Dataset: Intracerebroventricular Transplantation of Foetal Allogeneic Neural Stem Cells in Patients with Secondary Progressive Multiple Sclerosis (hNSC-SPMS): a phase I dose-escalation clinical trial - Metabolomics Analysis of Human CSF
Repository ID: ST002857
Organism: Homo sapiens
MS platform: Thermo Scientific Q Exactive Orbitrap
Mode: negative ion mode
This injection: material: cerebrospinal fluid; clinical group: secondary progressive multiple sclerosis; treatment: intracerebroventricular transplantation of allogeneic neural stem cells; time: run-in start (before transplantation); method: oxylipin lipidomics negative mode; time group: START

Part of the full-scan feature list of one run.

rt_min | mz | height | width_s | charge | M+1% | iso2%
5.51 | 469.161 | 2.2e4 | 2 | - | - | -
5.51 | 787.053 | 2.1e4 | 4 | - | - | -
5.52 | 115.919 | 1.9e5 | 9 | - | - | -
5.52 | 585.510 | 9.5e4 | 3 | 1 | 36 | -
5.52 | 323.221 | 8.8e4 | 3 | 1 | 24 | -
5.52 | 643.086 | 4.5e4 | 3 | 1 | 65 | 39
5.52 | 299.259 | 4.5e4 | 3 | - | - | -
5.52 | 429.195 | 3.2e4 | 2 | - | - | -
5.52 | 470.198 | 3.0e4 | 2 | - | - | -
5.52 | 116.920 | 2.7e4 | 7 | - | - | -
5.52 | 473.160 | 2.3e4 | 2 | - | - | -
5.52 | 284.268 | 4.7e4 | 3 | - | - | -
5.52 | 425.112 | 2.8e4 | 2 | - | - | -
5.53 | 352.286 | 2.3e4 | 3 | - | - | -
5.54 | 297.244 | 1.1e5 | 3 | 1 | 23 | -
5.54 | 655.069 | 4.8e4 | 3 | 1 | 58 | -
5.54 | 433.030 | 3.9e4 | 8 | - | - | -
5.54 | 717.444 | 3.3e4 | 4 | 1 | 44 | -
5.54 | 613.076 | 3.2e5 | 2 | 1 | 51 | 34
5.54 | 282.995 | 1.1e5 | 4 | - | - | -
5.54 | 649.054 | 9.1e4 | 2 | 1 | 46 | 61
5.54 | 499.090 | 8.4e4 | 13 | - | - | -
5.54 | 374.063 | 6.6e4 | 6 | - | - | -
5.54 | 432.033 | 6.5e4 | 7 | - | - | -
5.54 | 302.022 | 4.6e4 | 3 | - | - | -
5.54 | 659.082 | 3.9e4 | 2 | - | - | -
5.54 | 343.053 | 3.2e4 | 5 | - | - | -
5.55 | 301.023 | 3.3e5 | 3 | - | - | -
5.55 | 159.102 | 2.2e4 | 16 | - | - | -
5.56 | 557.060 | 2.1e5 | 2 | 1 | 49 | 60
5.56 | 739.088 | 1.6e5 | 2 | 1 | 63 | 49
5.56 | 785.093 | 1.1e5 | 2 | 1 | 57 | 50
5.56 | 723.127 | 1.1e5 | 2 | 1 | 60 | 43
5.56 | 721.130 | 9.5e4 | 2 | - | - | -
5.56 | 387.098 | 9.0e4 | 3 | 1 | 37 | -
5.56 | 722.130 | 8.7e4 | 2 | - | - | -
5.56 | 649.034 | 6.1e4 | 1 | - | - | -
5.56 | 755.133 | 5.0e4 | 2 | 1 | 69 | 45
5.56 | 641.108 | 4.5e4 | 3 | 1 | 52 | 45
5.56 | 463.096 | 2.3e4 | 2 | - | - | -
5.57 | 490.996 | 3.1e5 | 2 | 1 | 40 | 31
5.57 | 734.096 | 1.5e5 | 2 | 1 | 69 | 53
5.57 | 611.115 | 6.8e4 | 4 | 1 | 43 | 33
5.57 | 775.148 | 6.3e4 | 2 | 1 | 48 | 35
5.57 | 457.317 | 5.4e4 | 2 | - | - | -
5.57 | 775.184 | 5.2e4 | 3 | 1 | 65 | 45
5.57 | 759.114 | 4.7e4 | 2 | 1 | 68 | -
5.57 | 748.146 | 4.2e4 | 2 | 1 | 63 | -
5.57 | 561.054 | 4.1e4 | 2 | - | - | -
5.57 | 163.061 | 3.8e4 | 3 | - | - | -
5.57 | 525.079 | 3.5e4 | 3 | - | - | -
5.57 | 729.087 | 3.5e4 | 3 | 1 | 41 | -
5.57 | 589.071 | 3.3e4 | 2 | - | - | -
5.57 | 627.056 | 3.2e4 | 2 | 1 | 48 | -
5.57 | 740.122 | 3.2e4 | 2 | 1 | 72 | -
5.57 | 738.093 | 2.1e4 | 1 | - | - | -
5.57 | 761.133 | 3.1e5 | 2 | 1 | 67 | 57
5.58 | 657.047 | 7.3e4 | 3 | 1 | 64 | 45
5.58 | 473.160 | 3.8e4 | 3 | - | - | -
5.58 | 464.237 | 2.2e4 | 14 | - | - | -
5.58 | 144.066 | 2.1e4 | 15 | - | - | -
5.59 | 473.282 | 2.6e5 | 7 | - | - | -
5.59 | 199.133 | 4.4e4 | 16 | - | - | -
5.59 | 242.176 | 2.8e4 | 2 | - | - | -
5.59 | 469.162 | 2.3e4 | 2 | - | - | -
5.59 | 157.050 | 2.2e4 | 3 | - | - | -
5.59 | 493.069 | 3.4e5 | 3 | 1 | 40 | 26
5.59 | 375.025 | 2.2e5 | 4 | - | - | -
5.59 | 585.510 | 9.0e4 | 2 | 1 | 37 | -
5.59 | 429.195 | 7.9e4 | 2 | - | - | -
5.59 | 573.091 | 7.3e4 | 2 | - | - | -
5.59 | 451.059 | 7.3e4 | 2 | - | - | -
5.59 | 271.228 | 7.0e4 | 1 | - | - | -
5.59 | 474.192 | 6.2e4 | 2 | - | - | -
5.59 | 281.249 | 6.0e4 | 2 | - | - | -
5.59 | 302.985 | 5.5e4 | 2 | - | - | -
5.59 | 627.147 | 4.9e4 | 2 | - | - | -
5.59 | 575.088 | 4.8e4 | 2 | - | - | -
5.59 | 185.118 | 4.8e4 | 17 | - | - | -
5.59 | 583.119 | 4.7e4 | 2 | - | - | -
5.59 | 519.103 | 4.4e4 | 2 | - | - | -
5.59 | 659.547 | 4.2e4 | 1 | - | - | -
5.59 | 510.010 | 4.0e4 | 3 | - | - | -
5.59 | 241.181 | 3.4e4 | 10 | - | - | -
5.59 | 257.176 | 3.3e4 | 6 | - | - | -
5.59 | 511.007 | 3.2e4 | 1 | - | - | -
5.59 | 285.207 | 3.2e4 | 1 | - | - | -
5.59 | 506.151 | 3.1e4 | 2 | - | - | -
5.59 | 472.161 | 2.8e4 | 2 | - | - | -
5.59 | 269.249 | 2.7e4 | 2 | - | - | -
5.59 | 418.959 | 2.7e4 | 3 | - | - | -
5.59 | 471.200 | 2.5e4 | 2 | - | - | -
5.59 | 327.180 | 2.3e4 | 8 | - | - | -
5.59 | 490.281 | 2.3e4 | 1 | - | - | -
5.60 | 537.114 | 2.7e5 | 3 | 1 | 46 | -
5.60 | 269.212 | 1.3e5 | 3 | 1 | 18 | -
5.60 | 407.265 | 8.9e4 | 2 | 1 | 26 | -
5.60 | 667.534 | 8.4e4 | 2 | 1 | 32 | -
5.60 | 421.030 | 5.9e4 | 2 | - | - | -
5.60 | 187.097 | 4.3e4 | 12 | - | - | -
5.60 | 411.158 | 4.2e4 | 10 | - | - | -
5.60 | 504.151 | 4.2e4 | 2 | - | - | -
5.60 | 505.150 | 3.7e4 | 2 | - | - | -
5.60 | 515.052 | 3.6e4 | 2 | - | - | -
5.60 | 383.102 | 3.3e4 | 1 | - | - | -
5.60 | 101.932 | 3.1e4 | 7 | - | - | -
5.61 | 475.160 | 5.4e4 | 2 | - | - | -
5.62 | 303.233 | 1.7e5 | 2 | - | - | -
5.62 | 253.217 | 1.7e5 | 3 | - | - | -
5.62 | 240.064 | 1.5e5 | 5 | - | - | -
5.62 | 566.163 | 1.6e5 | 4 | - | - | -
5.62 | 208.976 | 1.6e5 | 2 | - | - | -
5.62 | 241.217 | 1.5e5 | 3 | - | - | -
5.62 | 338.991 | 1.3e5 | 2 | - | - | -
5.62 | 653.089 | 1.1e5 | 2 | - | - | -
5.62 | 242.220 | 7.7e4 | 3 | - | - | -
5.63 | 461.390 | 2.4e5 | 3 | - | - | -
5.63 | 537.133 | 2.4e5 | 3 | 1 | 48 | -
5.63 | 431.123 | 2.4e5 | 2 | - | - | -
5.63 | 339.002 | 2.3e5 | 2 | - | - | -
5.63 | 549.131 | 2.0e5 | 4 | - | - | -
5.63 | 115.405 | 2.0e5 | 2 | - | - | -
5.63 | 639.128 | 1.9e5 | 2 | - | - | -
5.63 | 393.071 | 1.8e5 | 2 | - | - | -
5.63 | 640.127 | 1.5e5 | 2 | - | - | -
5.63 | 579.180 | 1.3e5 | 3 | - | - | -
5.63 | 567.161 | 1.1e5 | 4 | - | - | -
5.63 | 530.136 | 9.1e4 | 5 | - | - | -
5.63 | 120.942 | 8.7e4 | 3 | - | - | -
5.63 | 301.006 | 8.0e4 | 2 | - | - | -
5.63 | 351.252 | 7.3e4 | 2 | - | - | -
5.63 | 100.932 | 3.0e5 | 10 | - | - | -
5.63 | 633.057 | 2.7e5 | 2 | 1 | 54 | 71
5.63 | 120.825 | 2.1e5 | 3 | - | - | -
5.63 | 550.132 | 1.4e5 | 3 | - | - | -
5.63 | 575.109 | 1.1e5 | 3 | - | - | -
5.63 | 355.032 | 9.1e4 | 3 | - | - | -
5.63 | 283.994 | 8.7e4 | 1 | - | - | -
5.63 | 103.039 | 7.7e4 | 18 | - | - | -
5.63 | 120.960 | 6.8e4 | 3 | - | - | -
5.64 | 565.164 | 3.3e5 | 4 | - | - | -
5.64 | 281.016 | 2.0e5 | 2 | - | - | -
5.64 | 225.007 | 1.4e5 | 2 | - | - | -
5.64 | 560.149 | 1.0e5 | 4 | - | - | -
5.65 | 529.104 | 1.4e5 | 3 | - | - | -
5.65 | 157.011 | 9.4e4 | 3 | - | - | -
5.66 | 449.045 | 1.5e5 | 3 | - | - | -
5.66 | 525.078 | 1.0e5 | 2 | - | - | -
5.66 | 526.109 | 6.1e4 | 2 | - | - | -
5.66 | 312.172 | 6.7e4 | 4 | - | - | -
5.66 | 546.132 | 4.9e4 | 1 | - | - | -
5.66 | 103.038 | 4.4e4 | 2 | - | - | -
5.66 | 134.035 | 3.9e4 | 1 | - | - | -
5.67 | 729.083 | 5.3e4 | 2 | - | - | -
5.68 | 707.076 | 2.7e5 | 2 | 1 | 63 | -
5.68 | 725.087 | 2.2e5 | 2 | 1 | 53 | 98
5.68 | 734.095 | 1.3e5 | 1 | 1 | 46 | -
5.68 | 509.010 | 1.1e5 | 2 | - | - | -
5.68 | 583.027 | 7.6e4 | 1 | - | - | -
5.68 | 711.074 | 6.8e4 | 2 | - | - | -
5.68 | 367.264 | 6.6e4 | 3 | - | - | -
5.68 | 433.103 | 3.1e5 | 2 | 1 | 30 | -
5.68 | 300.043 | 2.1e5 | 2 | - | - | -
5.68 | 581.050 | 1.6e5 | 2 | 1 | 48 | -
5.68 | 136.047 | 1.6e5 | 2 | - | - | -
5.68 | 167.019 | 1.6e5 | 4 | - | - | -
5.68 | 211.046 | 1.4e5 | 3 | - | - | -
5.68 | 137.044 | 1.1e5 | 2 | - | - | -
5.68 | 164.821 | 1.1e5 | 3 | - | - | -
5.68 | 312.506 | 1.1e5 | 2 | - | - | -
5.68 | 490.998 | 9.9e4 | 2 | - | - | -
5.68 | 227.022 | 6.6e4 | 2 | - | - | -
5.68 | 211.063 | 6.3e4 | 2 | - | - | -
5.68 | 340.203 | 5.5e4 | 5 | - | - | -
5.68 | 150.988 | 4.6e4 | 2 | - | - | -
5.69 | 313.657 | 2.5e5 | 3 | - | - | -
5.69 | 165.261 | 2.3e5 | 2 | - | - | -
5.69 | 285.065 | 1.5e5 | 2 | - | - | -
5.69 | 717.106 | 1.1e5 | 2 | 1 | 60 | 48
5.69 | 133.068 | 8.8e4 | 2 | - | - | -
5.69 | 239.445 | 6.9e4 | 4 | - | - | -
5.69 | 169.034 | 6.8e4 | 2 | - | - | -
5.69 | 656.911 | 6.0e4 | 3 | - | - | -
5.69 | 223.376 | 5.9e4 | 4 | - | - | -
5.69 | 445.333 | 4.9e4 | 2 | - | - | -
5.69 | 297.582 | 3.6e4 | 2 | - | - | -
5.69 | 159.893 | 3.6e4 | 4 | - | - | -
5.69 | 361.080 | 3.0e4 | 3 | - | - | -
5.69 | 162.893 | 2.8e4 | 5 | - | - | -
5.69 | 699.187 | 3.2e5 | 3 | 1 | 55 | 41
5.69 | 315.058 | 2.2e5 | 3 | 1 | 23 | -
5.69 | 164.818 | 1.8e5 | 3 | - | - | -
5.69 | 709.075 | 1.6e5 | 2 | - | - | -
5.69 | 672.148 | 1.5e5 | 3 | - | - | -
5.69 | 710.076 | 1.2e5 | 2 | - | - | -
5.69 | 673.149 | 1.1e5 | 2 | 1 | 64 | -
5.69 | 499.364 | 9.5e4 | 2 | - | - | -
5.69 | 360.085 | 6.9e4 | 2 | - | - | -
5.69 | 241.039 | 6.6e4 | 5 | - | - | -
5.69 | 238.673 | 6.5e4 | 3 | - | - | -
5.69 | 283.086 | 6.1e4 | 3 | - | - | -
5.69 | 697.170 | 5.8e4 | 2 | - | - | -
5.69 | 103.039 | 4.6e4 | 2 | - | - | -
5.70 | 312.497 | 1.9e5 | 3 | - | - | -
5.71 | 745.118 | 1.0e5 | 3 | - | - | -
5.71 | 747.117 | 6.6e4 | 3 | - | - | -
5.71 | 156.894 | 2.3e4 | 3 | - | - | -
5.71 | 165.262 | 1.6e5 | 4 | - | - | -
5.71 | 511.234 | 2.5e4 | 3 | - | - | -
5.72 | 151.050 | 8.3e4 | 5 | - | - | -
5.72 | 210.070 | 2.2e4 | 2 | - | - | -
5.72 | 411.158 | 2.1e4 | 3 | - | - | -
5.73 | 739.103 | 2.6e4 | 1 | - | - | -
5.73 | 659.027 | 2.3e5 | 2 | 1 | 53 | 43
5.73 | 521.137 | 1.9e5 | 2 | 1 | 45 | 25
5.73 | 785.054 | 1.7e5 | 2 | 1 | 80 | 84
5.73 | 613.076 | 1.5e5 | 2 | 1 | 59 | 39
5.73 | 749.077 | 3.9e4 | 4 | - | - | -
5.73 | 433.030 | 3.9e4 | 3 | - | - | -
5.73 | 432.032 | 3.9e4 | 3 | - | - | -
5.73 | 255.135 | 2.8e4 | 4 | - | - | -
5.74 | 795.148 | 1.9e5 | 2 | 1 | 80 | 102
5.75 | 669.121 | 1.1e5 | 2 | 1 | 56 | -
5.75 | 735.064 | 5.4e4 | 5 | 1 | 34 | -
5.75 | 449.312 | 3.2e4 | 8 | - | - | -
5.75 | 631.080 | 2.8e4 | 1 | - | - | -
5.75 | 598.101 | 2.5e4 | 1 | - | - | -
5.76 | 597.081 | 1.2e5 | 2 | 1 | 45 | 31
5.76 | 771.116 | 1.1e5 | 2 | - | - | -
5.76 | 589.070 | 1.0e5 | 2 | 1 | 51 | -
5.76 | 710.165 | 9.0e4 | 1 | 1 | 47 | 38
5.76 | 519.853 | 4.9e4 | 2 | - | - | -
5.76 | 715.182 | 3.4e4 | 3 | - | - | -
5.76 | 350.969 | 3.3e4 | 2 | - | - | -
5.76 | 687.114 | 3.3e4 | 2 | - | - | -
5.76 | 669.459 | 2.4e4 | 1 | - | - | -
5.77 | 641.107 | 3.4e5 | 5 | 1 | 62 | -
5.77 | 701.166 | 3.0e5 | 3 | 1 | 55 | 38
5.77 | 696.147 | 2.0e5 | 3 | 1 | 66 | 53
5.77 | 423.009 | 1.8e5 | 3 | 1 | 29 | 18
5.77 | 699.149 | 1.5e5 | 3 | 1 | 43 | -
5.77 | 539.093 | 1.4e5 | 3 | 1 | 37 | 23
5.77 | 465.056 | 1.3e5 | 3 | 1 | 30 | 22
5.77 | 347.011 | 1.2e5 | 3 | 1 | 23 | -
5.77 | 304.964 | 1.1e5 | 2 | - | - | -
5.77 | 695.165 | 1.0e5 | 3 | - | - | -
5.77 | 772.117 | 9.3e4 | 2 | 1 | 58 | 30
5.77 | 681.151 | 6.2e4 | 3 | - | - | -
5.77 | 682.150 | 4.9e4 | 2 | - | - | -
5.77 | 274.972 | 4.1e4 | 2 | - | - | -
5.77 | 739.192 | 4.0e4 | 2 | 1 | 63 | -
5.77 | 232.924 | 2.9e4 | 2 | - | - | -
5.77 | 705.142 | 2.9e4 | 2 | - | - | -
5.77 | 433.011 | 2.4e4 | 3 | - | - | -
5.77 | 117.044 | 2.4e4 | 2 | - | - | -
5.77 | 145.014 | 2.2e4 | 3 | - | - | -
5.77 | 571.112 | 7.6e4 | 3 | - | - | -
5.77 | 463.095 | 7.4e4 | 1 | - | - | -
5.77 | 573.109 | 5.6e4 | 3 | - | - | -
5.77 | 572.112 | 4.9e4 | 2 | - | - | -
5.77 | 389.058 | 4.8e4 | 3 | - | - | -
5.77 | 680.155 | 4.2e4 | 2 | - | - | -
5.77 | 716.181 | 3.3e4 | 2 | - | - | -
5.77 | 625.167 | 2.7e4 | 1 | - | - | -
5.77 | 183.113 | 2.4e4 | 5 | - | - | -
5.78 | 107.024 | 2.0e5 | 3 | - | - | -
5.78 | 165.261 | 1.8e5 | 3 | - | - | -
5.78 | 120.055 | 1.1e5 | 3 | - | - | -
5.78 | 522.326 | 1.0e5 | 3 | 1 | 43 | 26
5.78 | 164.821 | 7.3e4 | 2 | - | - | -
5.78 | 519.833 | 5.6e4 | 2 | 1 | 52 | -
5.78 | 415.092 | 4.6e4 | 2 | - | - | -
5.78 | 477.343 | 3.9e4 | 3 | - | - | -
5.78 | 414.996 | 3.5e4 | 3 | - | - | -
5.78 | 343.052 | 3.0e4 | 1 | - | - | -
5.79 | 719.149 | 3.3e5 | 2 | 1 | 72 | 85
5.79 | 164.818 | 1.5e5 | 2 | - | - | -
5.79 | 137.026 | 8.3e4 | 3 | - | - | -
5.79 | 773.206 | 7.9e4 | 2 | 1 | 63 | -
5.79 | 210.066 | 7.8e4 | 4 | - | - | -
5.79 | 169.034 | 4.2e4 | 2 | - | - | -
5.79 | 150.988 | 3.2e4 | 2 | - | - | -
5.79 | 152.005 | 2.7e4 | 4 | - | - | -
5.79 | 193.061 | 2.2e4 | 2 | - | - | -
5.79 | 732.067 | 2.9e5 | 6 | - | - | -
5.79 | 224.031 | 2.6e5 | 2 | - | - | -
5.79 | 733.065 | 2.4e5 | 5 | 1 | 43 | -
5.79 | 734.096 | 1.6e5 | 2 | 1 | 62 | 53
5.79 | 643.106 | 1.4e5 | 4 | 1 | 44 | -
5.79 | 746.168 | 7.5e4 | 2 | 1 | 51 | 55
5.79 | 211.046 | 7.0e4 | 5 | - | - | -
5.79 | 587.508 | 6.4e4 | 2 | - | - | -
5.79 | 378.276 | 6.0e4 | 3 | - | - | -
5.79 | 323.221 | 6.0e4 | 2 | - | - | -
5.79 | 640.128 | 5.9e4 | 2 | - | - | -
5.79 | 492.996 | 5.0e4 | 4 | - | - | -
5.79 | 761.131 | 4.2e4 | 2 | 1 | 71 | -
5.79 | 199.108 | 2.3e4 | 3 | - | - | -
5.79 | 158.045 | 2.3e4 | 3 | - | - | -
5.79 | 317.019 | 2.1e4 | 2 | - | - | -
5.80 | 756.116 | 6.0e4 | 2 | - | - | -
5.80 | 758.115 | 3.7e4 | 2 | - | - | -
5.80 | 422.190 | 3.1e4 | 2 | - | - | -
5.80 | 491.997 | 6.9e4 | 4 | - | - | -
5.80 | 238.672 | 3.7e4 | 6 | - | - | -
5.80 | 595.494 | 3.5e4 | 3 | - | - | -
5.80 | 265.148 | 3.0e4 | 2 | - | - | -
5.81 | 403.306 | 2.1e5 | 2 | 1 | 31 | -
5.81 | 613.542 | 1.4e5 | 2 | 1 | 33 | -
5.81 | 447.064 | 1.3e5 | 4 | 1 | 43 | -
5.81 | 357.014 | 1.0e5 | 3 | - | - | -
5.81 | 283.264 | 1.4e5 | 2 | 1 | 24 | -
5.81 | 281.249 | 7.9e4 | 2 | - | - | -
5.81 | 565.109 | 3.8e4 | 3 | - | - | -
5.82 | 685.152 | 1.6e5 | 2 | 1 | 64 | 56
5.82 | 667.142 | 1.5e5 | 3 | 1 | 59 | -
5.82 | 722.127 | 6.7e4 | 2 | - | - | -
5.82 | 724.126 | 4.2e4 | 2 | - | - | -
5.82 | 794.170 | 1.5e5 | 2 | - | - | -
5.82 | 721.125 | 7.5e4 | 2 | - | - | -
5.82 | 223.376 | 6.9e4 | 4 | - | - | -
5.82 | 239.445 | 5.9e4 | 5 | - | - | -
5.83 | 715.126 | 1.8e5 | 2 | 1 | 58 | -
5.83 | 793.170 | 1.8e5 | 2 | - | - | -
5.83 | 795.167 | 1.7e5 | 2 | 1 | 63 | 39
5.83 | 761.150 | 1.5e5 | 2 | 1 | 70 | 57
5.83 | 731.122 | 5.2e4 | 2 | - | - | -
5.83 | 243.053 | 5.1e4 | 3 | - | - | -
5.84 | 625.149 | 2.5e5 | 2 | 1 | 55 | 41
5.84 | 797.127 | 2.3e5 | 2 | 1 | 62 | 73
5.84 | 579.070 | 2.1e5 | 2 | 1 | 56 | 26
5.84 | 490.997 | 1.6e5 | 4 | - | - | -
5.84 | 655.067 | 9.1e4 | 3 | - | - | -
5.84 | 581.105 | 7.6e4 | 2 | 1 | 35 | -
5.84 | 656.068 | 6.5e4 | 2 | - | - | -
5.84 | 565.017 | 6.3e4 | 3 | - | - | -
5.84 | 657.067 | 6.2e4 | 2 | 1 | 43 | -
5.84 | 283.086 | 5.4e4 | 7 | - | - | -
5.84 | 463.059 | 3.5e4 | 2 | - | - | -
5.84 | 206.996 | 3.3e4 | 6 | - | - | -
5.85 | 657.159 | 2.1e5 | 16 | 1 | 37 | 14
5.86 | 222.679 | 4.3e4 | 6 | - | - | -
5.86 | 713.055 | 3.7e4 | 6 | 1 | 62 | -
5.86 | 141.029 | 2.4e4 | 4 | - | - | -
5.88 | 779.116 | 1.6e5 | 3 | 1 | 71 | 90
5.88 | 283.264 | 8.7e4 | 2 | - | - | -
5.89 | 766.209 | 4.1e4 | 2 | - | - | -
5.89 | 129.032 | 3.3e4 | 5 | - | - | -
5.89 | 108.008 | 2.2e4 | 2 | - | - | -
5.89 | 719.150 | 1.7e5 | 4 | 1 | 67 | 80
5.89 | 752.194 | 7.6e4 | 3 | 1 | 67 | 60
5.89 | 773.206 | 6.7e4 | 3 | 1 | 50 | -
5.89 | 767.209 | 3.7e4 | 3 | - | - | -
5.89 | 391.074 | 2.9e4 | 12 | - | - | -
5.90 | 768.188 | 2.7e4 | 2 | - | - | -
5.90 | 156.019 | 2.4e4 | 5 | - | - | -
5.90 | 171.055 | 2.4e4 | 5 | - | - | -
5.90 | 769.189 | 2.3e4 | 1 | - | - | -
5.91 | 567.089 | 2.8e5 | 3 | 1 | 48 | 28
5.91 | 563.130 | 7.4e4 | 3 | 1 | 54 | -
5.91 | 713.147 | 3.5e4 | 2 | - | - | -
5.91 | 435.082 | 3.1e4 | 17 | - | - | -
5.91 | 653.087 | 2.9e5 | 5 | 1 | 56 | 42
5.91 | 667.142 | 1.0e5 | 3 | - | - | -
5.91 | 594.631 | 3.3e4 | 3 | - | - | -
5.92 | 727.109 | 4.7e4 | 3 | 1 | 62 | -
5.92 | 669.144 | 3.9e4 | 3 | - | - | -
5.92 | 134.011 | 2.4e4 | 4 | - | - | -
5.92 | 212.093 | 2.6e4 | 5 | - | - | -
5.93 | 449.313 | 4.5e4 | 4 | - | - | -
5.97 | 491.359 | 6.8e4 | 5 | 1 | 33 | -
5.97 | 618.478 | 5.4e4 | 4 | - | - | -
5.97 | 202.108 | 2.1e4 | 8 | - | - | -
5.98 | 795.564 | 4.3e4 | 3 | - | - | -
5.98 | 781.548 | 4.0e4 | 3 | - | - | -
5.98 | 216.089 | 2.4e4 | 6 | - | - | -
5.99 | 769.548 | 3.5e4 | 2 | - | - | -
5.99 | 473.400 | 3.3e4 | 2 | - | - | -
6.01 | 228.114 | 2.2e4 | 7 | - | - | -
6.01 | 163.070 | 2.1e4 | 4 | - | - | -
6.02 | 176.071 | 2.4e4 | 6 | - | - | -
6.03 | 143.048 | 2.6e4 | 14 | - | - | -
6.03 | 127.039 | 2.4e4 | 16 | - | - | -
6.03 | 205.061 | 2.3e4 | 7 | - | - | -
6.03 | 194.047 | 2.2e4 | 4 | - | - | -
6.03 | 225.088 | 2.1e4 | 3 | - | - | -
6.04 | 159.019 | 2.2e4 | 33 | - | - | -
6.05 | 187.051 | 2.3e4 | 11 | - | - | -
6.05 | 209.083 | 2.2e4 | 4 | - | - | -
6.05 | 189.041 | 2.4e4 | 11 | - | - | -
6.07 | 143.081 | 2.2e4 | 5 | - | - | -
6.07 | 184.087 | 2.4e4 | 9 | - | - | -
6.07 | 223.120 | 2.4e4 | 12 | - | - | -
6.08 | 141.030 | 2.2e4 | 7 | - | - | -
6.09 | 208.097 | 2.2e4 | 7 | - | - | -
6.11 | 171.113 | 2.3e4 | 15 | - | - | -
6.11 | 155.090 | 2.7e4 | 4 | - | - | -
6.11 | 171.102 | 2.3e4 | 12 | - | - | -
6.12 | 156.019 | 2.1e4 | 11 | - | - | -
6.13 | 174.041 | 2.3e4 | 36 | - | - | -
